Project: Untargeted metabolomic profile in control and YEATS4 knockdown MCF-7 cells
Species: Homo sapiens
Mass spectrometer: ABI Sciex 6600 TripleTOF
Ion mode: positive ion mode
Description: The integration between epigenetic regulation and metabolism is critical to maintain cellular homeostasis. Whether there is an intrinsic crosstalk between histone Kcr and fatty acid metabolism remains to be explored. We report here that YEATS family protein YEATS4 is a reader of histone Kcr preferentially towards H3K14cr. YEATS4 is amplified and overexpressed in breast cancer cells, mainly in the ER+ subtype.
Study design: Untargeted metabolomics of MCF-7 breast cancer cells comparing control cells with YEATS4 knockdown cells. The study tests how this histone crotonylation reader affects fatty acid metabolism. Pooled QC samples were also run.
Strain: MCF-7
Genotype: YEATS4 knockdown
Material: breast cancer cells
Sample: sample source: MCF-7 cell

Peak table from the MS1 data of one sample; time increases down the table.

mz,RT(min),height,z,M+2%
816.274,3.94,2.1e3,-,-
262.086,3.94,2.0e3,-,-
568.176,3.94,1.8e3,-,-
231.458,3.95,1.3e4,-,-
85.030,3.95,1.0e4,-,-
392.162,3.95,3.5e3,-,-
362.038,3.96,9.7e3,1,-
195.070,3.96,7.6e3,-,-
467.098,3.96,5.8e3,-,-
287.099,3.96,4.6e3,-,-
125.028,3.96,3.0e3,-,-
435.199,3.96,3.0e3,-,-
407.087,3.96,2.9e3,-,-
320.023,3.96,2.3e3,-,-
610.210,3.96,2.2e3,-,-
288.100,3.96,2.0e3,-,-
246.073,3.96,1.6e3,-,-
497.113,3.96,1.6e3,-,-
330.133,3.97,8.4e3,-,-
286.047,3.97,7.5e3,-,-
274.985,3.97,3.1e3,-,-
255.155,3.97,3.1e3,-,-
506.114,3.97,2.7e3,-,-
325.059,3.97,2.6e3,-,-
425.084,3.97,2.5e3,-,-
684.235,3.97,1.9e3,-,-
192.093,3.98,6.0e3,-,-
286.985,3.98,5.4e3,-,-
351.102,3.98,4.3e3,-,-
214.961,3.98,3.4e3,-,-
444.042,3.98,3.3e3,-,-
298.002,3.98,1.6e3,-,-
338.981,3.99,3.8e3,-,-
414.971,3.99,2.8e3,-,-
346.060,3.99,2.2e3,-,-
316.059,3.99,1.6e3,-,-
136.065,4.00,5.9e3,-,-
240.996,4.00,5.4e3,1,-
126.025,4.00,3.3e3,-,-
125.031,4.00,2.1e3,-,-
252.179,4.03,3.1e3,-,-
291.080,4.03,2.8e3,-,-
276.059,4.03,2.5e3,-,-
238.103,4.03,1.9e3,-,-
374.154,4.04,6.2e3,1,-
318.148,4.04,4.7e3,2,-
175.125,4.04,4.6e3,-,-
283.140,4.04,4.1e3,-,-
450.263,4.04,3.2e3,-,-
348.066,4.04,2.9e3,-,-
302.668,4.04,2.7e3,-,-
487.197,4.04,2.6e3,-,-
394.682,4.04,2.4e3,-,-
479.208,4.04,2.2e3,2,-
271.143,4.04,1.6e3,-,-
260.063,4.05,1.6e4,1,7
89.118,4.05,1.5e4,1,-
361.179,4.05,1.4e4,-,-
416.276,4.05,1.2e4,1,-
304.173,4.05,1.1e4,-,-
342.183,4.05,1.1e4,-,-
320.129,4.05,9.6e3,2,-
432.254,4.05,9.1e3,1,-
504.189,4.05,8.8e3,1,-
345.201,4.05,8.7e3,1,20
293.166,4.05,6.8e3,2,-
301.657,4.05,6.1e3,-,-
186.082,4.05,5.5e3,-,-
385.679,4.05,5.4e3,-,-
138.059,4.05,5.0e3,-,-
377.690,4.05,4.2e3,2,-
244.611,4.05,4.1e3,-,-
305.149,4.05,3.8e3,-,-
585.326,4.05,3.8e3,1,27
454.227,4.05,3.5e3,1,-
514.249,4.05,3.0e3,1,-
229.094,4.05,2.9e3,-,-
462.217,4.05,2.9e3,2,-
402.672,4.05,2.8e3,2,-
130.101,4.05,2.7e3,-,-
466.240,4.05,2.7e3,1,-
473.222,4.05,2.6e3,-,-
623.286,4.05,2.5e3,1,-
310.158,4.05,2.4e3,-,-
353.205,4.05,2.4e3,-,-
770.357,4.05,2.4e3,1,-
451.229,4.05,2.3e3,-,-
470.707,4.05,2.2e3,-,-
366.705,4.05,2.1e3,-,-
426.046,4.05,1.9e3,-,-
203.145,4.05,1.8e3,-,-
387.190,4.05,1.8e3,2,-
530.227,4.05,1.8e3,-,-
601.302,4.05,1.7e3,-,-
151.080,4.05,1.6e3,-,-
605.171,4.06,1.6e4,1,11
174.044,4.06,1.2e4,-,-
527.191,4.06,8.5e3,-,-
453.158,4.06,8.5e3,-,-
410.069,4.06,4.3e3,1,-
337.122,4.06,3.6e3,2,-
461.681,4.06,3.0e3,-,-
567.214,4.06,2.9e3,-,-
237.114,4.06,2.6e3,-,-
161.058,4.06,2.2e3,-,-
321.637,4.06,2.2e3,-,-
419.295,4.06,2.0e3,-,-
513.182,4.06,1.8e3,-,-
382.082,4.08,6.7e3,-,-
423.176,4.08,2.2e3,-,-
252.598,4.09,5.3e3,-,-
357.123,4.09,3.8e3,-,-
70.067,4.10,1.7e3,-,-
329.054,4.10,1.6e3,-,-
257.977,4.11,1.9e3,-,-
236.082,4.11,1.9e3,-,-
286.986,4.11,1.9e3,-,-
358.063,4.11,1.6e3,-,-
187.048,4.11,1.5e3,-,-
264.064,4.12,1.3e4,-,-
362.037,4.12,3.3e3,1,-
139.101,4.12,2.5e3,-,-
303.077,4.12,2.0e3,-,-
631.405,4.12,1.8e3,1,-
159.118,4.14,1.3e4,-,-
219.142,4.15,6.6e3,-,-
204.040,4.16,8.2e3,-,-
229.163,4.16,4.8e3,-,-
245.068,4.16,2.9e3,-,-
246.104,4.16,2.6e3,-,-
538.176,4.16,2.1e3,-,-
338.980,4.17,2.3e3,-,-
240.996,4.19,6.3e3,-,-
214.961,4.19,3.3e3,-,-
180.984,4.19,2.7e3,-,-
414.970,4.19,2.3e3,-,-
351.100,4.19,1.6e3,-,-
317.115,4.20,4.0e3,-,-
270.213,4.21,7.3e3,-,-
148.118,4.21,3.7e3,-,-
207.214,4.22,1.1e4,1,-
399.128,4.22,8.9e3,-,-
504.190,4.22,8.3e3,-,-
318.149,4.22,4.5e3,-,-
305.148,4.22,4.4e3,-,-
195.105,4.22,2.8e3,-,-
487.196,4.22,2.7e3,2,-
479.207,4.22,2.4e3,2,-
466.240,4.22,2.2e3,-,-
350.124,4.22,2.1e3,-,-
450.263,4.22,1.9e3,-,-
320.130,4.23,1.5e4,-,-
323.138,4.23,1.1e4,1,-
285.176,4.23,1.1e4,1,-
432.255,4.23,1.0e4,1,-
342.184,4.23,8.6e3,1,-
345.199,4.23,8.5e3,1,23
385.680,4.23,7.6e3,2,-
301.657,4.23,6.7e3,-,-
293.167,4.23,6.4e3,2,-
454.227,4.23,5.8e3,1,26
103.798,4.23,5.5e3,-,-
248.087,4.23,5.2e3,-,-
462.215,4.23,5.0e3,2,-
585.327,4.23,4.8e3,1,32
377.689,4.23,4.5e3,2,-
228.099,4.23,4.0e3,-,-
514.249,4.23,3.8e3,1,-
244.611,4.23,3.3e3,-,-
234.071,4.23,3.0e3,-,-
770.353,4.23,2.9e3,1,-
402.672,4.23,2.9e3,-,-
320.632,4.23,2.8e3,-,-
359.200,4.23,2.8e3,-,-
394.681,4.23,2.8e3,-,-
383.148,4.23,2.8e3,-,-
623.288,4.23,2.6e3,-,-
530.225,4.23,2.4e3,-,-
488.213,4.23,2.4e3,-,-
601.306,4.23,2.4e3,-,-
366.705,4.23,2.2e3,-,-
276.191,4.23,2.0e3,-,-
378.695,4.23,1.9e3,-,-
227.617,4.23,1.8e3,-,-
619.310,4.23,1.8e3,-,-
552.210,4.23,1.6e3,-,-
341.151,4.23,1.6e3,-,-
416.276,4.24,1.0e4,1,23
229.163,4.24,4.3e3,-,-
247.210,4.24,3.8e3,1,-
312.644,4.24,2.4e3,-,-
310.159,4.24,1.7e3,2,-
558.226,4.25,8.2e3,1,-
375.159,4.25,1.8e3,-,-
184.102,4.26,1.0e4,-,-
389.173,4.26,9.9e3,1,-
257.157,4.26,6.6e3,-,-
373.198,4.26,6.2e3,-,-
60.082,4.26,4.5e3,-,-
497.245,4.26,3.8e3,-,-
